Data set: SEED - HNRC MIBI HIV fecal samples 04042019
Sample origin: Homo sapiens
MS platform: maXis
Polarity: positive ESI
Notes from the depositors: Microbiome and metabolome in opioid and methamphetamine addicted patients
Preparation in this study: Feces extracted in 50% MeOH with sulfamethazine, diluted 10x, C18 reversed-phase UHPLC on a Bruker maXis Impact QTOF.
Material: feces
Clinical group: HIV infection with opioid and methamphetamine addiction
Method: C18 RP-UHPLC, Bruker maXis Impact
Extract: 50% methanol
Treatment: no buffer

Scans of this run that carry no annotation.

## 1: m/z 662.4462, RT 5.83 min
662.4463: 289
192.1057: 83
191.1033: 999

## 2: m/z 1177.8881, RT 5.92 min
787.5997: 43
786.5965: 161
785.5930: 284
767.5824: 59
376.2921: 91
375.2889: 339
359.2850: 60
358.2819: 477
357.2788: 999
339.2680: 113

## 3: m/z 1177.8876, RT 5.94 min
786.5956: 47
785.5912: 84
376.2922: 43
375.2887: 153
373.2729: 42
358.2816: 263
357.2783: 999
339.2680: 62

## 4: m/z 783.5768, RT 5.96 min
374.2768: 73
373.2725: 272
358.2821: 267
357.2781: 999
356.2658: 163
355.2628: 559
339.2655: 105
338.2571: 59
337.2520: 217
195.1370: 42

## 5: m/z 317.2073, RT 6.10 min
315.1649: 42
231.1016: 42
201.0867: 42
168.1368: 111
159.0789: 65
136.0461: 112
135.0430: 999
112.0750: 150
86.0947: 80

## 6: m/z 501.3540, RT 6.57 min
501.3548: 999
499.3728: 125
498.3668: 15
457.3014: 18
447.2365: 15
429.2323: 19
412.2290: 18
355.2058: 16
337.2062: 22
165.0923: 16

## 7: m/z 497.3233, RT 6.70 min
497.3242: 999
495.3198: 47

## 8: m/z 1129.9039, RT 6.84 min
360.2976: 270
359.2944: 999
341.2838: 138
323.2733: 45

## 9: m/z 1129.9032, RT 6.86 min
360.2976: 253
359.2943: 999
341.2836: 142
323.2728: 51

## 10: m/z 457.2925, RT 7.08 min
457.2923: 999
439.2769: 49
357.2263: 33
339.2166: 62
165.0906: 104

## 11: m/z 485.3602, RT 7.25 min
485.3581: 999
483.3826: 65
482.3697: 153
423.3632: 102
321.2804: 66
203.1774: 64
189.1621: 71
177.1643: 73
161.1276: 76
135.1140: 74

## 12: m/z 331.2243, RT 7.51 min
331.2245: 999
329.1198: 94
283.0986: 51
281.0972: 86
265.0837: 53
178.9753: 59

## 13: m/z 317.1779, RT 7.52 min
317.1781: 999
315.1615: 52
297.1323: 30
279.1291: 35
209.0852: 34
185.0443: 27
165.0227: 35
128.9866: 28
119.0177: 42
110.9743: 79

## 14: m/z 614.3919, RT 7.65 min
614.3912: 999
499.3319: 55

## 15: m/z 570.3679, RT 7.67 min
570.3677: 999
531.2585: 49
524.3746: 67

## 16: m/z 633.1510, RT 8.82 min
633.1492: 999
358.0722: 19
357.0678: 74
356.0735: 36
355.0740: 45
329.2446: 24
301.0579: 21
268.9977: 15
225.0609: 17
223.0636: 32

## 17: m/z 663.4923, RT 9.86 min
663.4919: 999
645.4768: 31
577.4586: 40
576.4636: 129
558.4462: 30
422.2735: 38
421.2663: 131
403.2636: 54
284.8210: 40
184.8849: 59

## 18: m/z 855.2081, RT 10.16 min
855.2099: 999
371.1021: 60
359.0222: 43
357.0640: 70
356.0746: 73
355.0711: 104
342.0172: 40
281.0499: 45
223.0646: 37
216.9233: 35

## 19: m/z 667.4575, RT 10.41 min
667.4524: 999
596.9780: 66
343.2201: 68
226.9529: 137
216.9205: 130
158.9634: 90
80.9462: 105

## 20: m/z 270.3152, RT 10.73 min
270.3159: 999
187.2272: 24
186.2212: 266
102.1260: 73

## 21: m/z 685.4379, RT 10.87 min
685.4370: 999
352.8906: 5
226.9533: 10
218.9162: 9
216.9238: 18
82.9454: 7

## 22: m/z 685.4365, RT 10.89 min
685.4368: 999

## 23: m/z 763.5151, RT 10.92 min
707.1575: 57
706.8183: 53
706.4883: 99
706.1586: 50
352.8858: 49
226.9532: 152
216.9220: 157
206.8930: 51
158.9641: 94
101.0705: 999

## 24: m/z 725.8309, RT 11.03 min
725.8308: 999
687.4365: 119
686.4419: 270
685.4374: 904
352.9030: 51
226.9514: 226
216.9229: 103
132.9868: 57

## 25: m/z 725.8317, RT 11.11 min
725.8302: 999
687.4503: 27
686.4420: 234
685.4398: 284
352.8996: 27
226.9495: 156
216.9225: 79
158.9632: 47
80.9461: 43

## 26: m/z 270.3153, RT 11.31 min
270.3156: 999
256.2646: 54
186.2206: 293
184.2071: 67
102.1289: 62

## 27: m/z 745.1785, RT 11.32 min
745.1793: 999
559.5169: 104
226.9469: 61
218.9203: 64
216.9193: 80
